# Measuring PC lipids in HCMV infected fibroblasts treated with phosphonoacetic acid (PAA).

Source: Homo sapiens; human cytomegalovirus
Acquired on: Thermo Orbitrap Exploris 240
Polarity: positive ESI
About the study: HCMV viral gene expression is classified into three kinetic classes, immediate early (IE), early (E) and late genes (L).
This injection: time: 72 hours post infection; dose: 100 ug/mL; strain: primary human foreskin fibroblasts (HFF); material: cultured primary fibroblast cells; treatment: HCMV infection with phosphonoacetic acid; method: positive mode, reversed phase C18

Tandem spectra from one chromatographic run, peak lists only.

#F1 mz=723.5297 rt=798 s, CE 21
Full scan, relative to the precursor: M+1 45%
77.9485=410 100.1274=361 113.9303=369 116.1427=363 172.8891=397 203.0849=1888 249.1630=392 495.2642=520 496.2701=804 534.1772=431
551.3297=840 552.3302=1391 587.3887=401 608.3948=2199 664.4581=1983 707.0381=395 723.5309=9999

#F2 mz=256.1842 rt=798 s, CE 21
88.0757=74 125.1073=85 194.0093=534 256.1840=9999

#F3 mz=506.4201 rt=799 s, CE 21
60.9124=6225 104.0536=6420 116.1069=9999 133.1255=7309 149.8185=6279

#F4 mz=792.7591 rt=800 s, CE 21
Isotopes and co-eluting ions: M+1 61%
254.2921=3296 659.8770=3576 694.7757=3657 792.7578=9999

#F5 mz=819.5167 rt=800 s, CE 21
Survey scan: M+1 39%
114.8455=6591 142.8781=5600 156.1748=9999 165.0039=5078 174.1228=6894 187.1140=5214 204.7706=6562 336.0608=5283 425.6508=5512 516.3040=6293

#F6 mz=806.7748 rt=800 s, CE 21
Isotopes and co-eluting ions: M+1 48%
108.1270=6523 159.0651=7045 415.2739=9999 790.9390=7533 805.1099=7934 806.7809=8349

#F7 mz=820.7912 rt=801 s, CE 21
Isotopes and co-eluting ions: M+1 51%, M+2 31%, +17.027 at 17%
88.1121=9999 109.9773=808 123.1581=665 138.9699=663 606.8861=778 816.7525=732 820.7849=1043

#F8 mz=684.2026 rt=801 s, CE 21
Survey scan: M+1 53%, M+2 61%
73.0468=722 102.1280=453 200.8660=495 221.0847=818 225.0431=655 233.2748=430 239.0952=1035 281.0492=540 341.0173=1694 355.0705=2241
359.0279=3405 429.0886=5229 432.6951=471 461.3523=622 536.3420=475 597.1176=461 608.6518=440 684.2025=9999

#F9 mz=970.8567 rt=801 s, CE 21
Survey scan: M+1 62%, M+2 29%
121.1005=2715 251.1205=2348 302.8995=2697 390.6567=2458 480.7907=2578 649.9073=2387 671.5756=4067 672.5765=9999 673.6089=2276 769.5123=2676
959.1978=2610

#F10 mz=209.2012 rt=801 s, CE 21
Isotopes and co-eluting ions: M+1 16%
149.0233=354 167.0337=64 209.2011=9999

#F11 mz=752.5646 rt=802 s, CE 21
88.1121=9999 89.1154=1869 148.0524=402 173.8456=351 175.0594=398 229.8436=369 369.3523=2215 370.3544=3100 371.3591=1171 403.6541=383
411.1890=365 752.5650=6567

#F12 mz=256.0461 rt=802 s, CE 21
88.0756=697 194.0093=7012 256.0460=9999

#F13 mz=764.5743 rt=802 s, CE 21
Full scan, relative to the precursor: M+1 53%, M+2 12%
102.1276=9999 551.3266=101 663.4551=119 764.5739=3681

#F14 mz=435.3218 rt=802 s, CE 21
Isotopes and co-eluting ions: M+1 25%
86.0030=3501 102.0549=3474 137.8906=3662 139.9565=3320 222.8851=3144 389.3022=3537 435.3250=9999

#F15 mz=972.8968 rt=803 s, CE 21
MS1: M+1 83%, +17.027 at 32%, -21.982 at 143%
147.9017=757 228.9447=634 237.0814=740 257.9435=615 296.0835=691 411.0839=722 482.4235=877 589.5186=1022 603.5345=771 673.6115=3403
687.6304=1568 701.6449=1141 972.8938=9999

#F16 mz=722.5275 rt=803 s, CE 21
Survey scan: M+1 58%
84.9486=222 113.0009=245 149.9332=225 210.0693=275 495.2644=673 551.3286=2325 607.3902=2998 624.7635=279 663.4523=3078 664.4636=329
722.5264=9999

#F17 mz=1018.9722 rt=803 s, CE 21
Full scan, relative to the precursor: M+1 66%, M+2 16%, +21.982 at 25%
302.7825=443 348.9485=550 435.3930=504 709.2020=501 736.7853=554 1018.9733=9999

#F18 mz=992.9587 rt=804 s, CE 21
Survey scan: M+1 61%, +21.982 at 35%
110.1155=1247 151.9276=1482 203.7572=1393 207.9073=1507 308.1002=1387 992.9563=9999

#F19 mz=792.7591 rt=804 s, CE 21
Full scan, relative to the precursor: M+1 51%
104.0435=8539 119.8952=7485 132.1378=9999 379.8849=7890 408.1081=6684 756.4389=8442

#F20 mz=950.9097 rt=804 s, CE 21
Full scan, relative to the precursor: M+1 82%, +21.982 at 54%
102.9251=1020 117.8412=884 134.9460=917 164.0613=937 433.3164=1041 950.9111=9999

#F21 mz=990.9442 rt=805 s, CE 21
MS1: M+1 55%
174.9388=603 196.7828=693 204.8149=734 247.2476=547 263.2336=613 680.1202=716 715.9381=695 746.7775=632 775.5410=609 990.9519=9999

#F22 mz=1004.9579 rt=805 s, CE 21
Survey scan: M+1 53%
133.9194=686 135.9853=712 308.1874=688 348.0565=671 460.2860=680 503.4512=781 1004.9594=9999

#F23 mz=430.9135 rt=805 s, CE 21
56.0150=324 60.0809=867 64.9775=1140 98.9840=376 137.0243=281 158.9640=9999 199.1889=310 200.8568=328 212.9499=291 311.2957=539
340.2952=338 430.9138=1893

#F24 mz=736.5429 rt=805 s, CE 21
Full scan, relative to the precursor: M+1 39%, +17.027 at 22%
102.1277=490 176.1568=277 196.0117=263 446.3076=287 495.2653=298 551.3292=918 607.3927=1352 663.4525=1626 736.5426=9999

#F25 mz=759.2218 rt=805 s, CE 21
95.9730=1072 143.1637=1077 149.0457=939 158.9644=1037 184.0733=9999 221.0841=944 281.0508=2245 283.0490=1015 299.0613=3664 301.0599=1517
355.0703=1374 359.0292=1670 360.0278=1528 415.0357=1016 417.0341=1284 421.5168=938 505.1073=1498 632.1060=934

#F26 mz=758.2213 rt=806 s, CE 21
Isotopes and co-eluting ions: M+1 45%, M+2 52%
114.1458=287 116.8635=267 149.0450=795 221.0843=545 225.0424=612 239.0945=397 281.0510=1385 289.0304=290 299.0617=3144 341.0173=475
355.0696=1084 359.0278=1244 391.9206=286 415.0371=1568 429.0883=1036 503.1063=1085 735.0102=269 758.2211=9999

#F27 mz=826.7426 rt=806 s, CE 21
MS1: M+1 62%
128.9347=1366 202.0887=2414 205.1308=1349 344.3602=1372 369.3517=9999 625.6036=1810

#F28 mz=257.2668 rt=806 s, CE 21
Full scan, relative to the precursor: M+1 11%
102.8686=75 110.1073=78 195.0123=187 196.0051=168 257.2669=9999

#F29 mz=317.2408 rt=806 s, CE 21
57.8884=1180 67.9452=1163 102.1277=9999 112.8725=1063 125.8806=1131 250.2433=1213 279.9307=1152 299.1622=1468

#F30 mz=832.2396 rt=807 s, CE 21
89.0415=716 149.0453=797 208.1125=693 281.0506=1338 285.0099=753 299.0620=1512 355.0702=6269 415.0344=767 424.4445=695 543.2776=684
558.8036=687 832.2398=9999
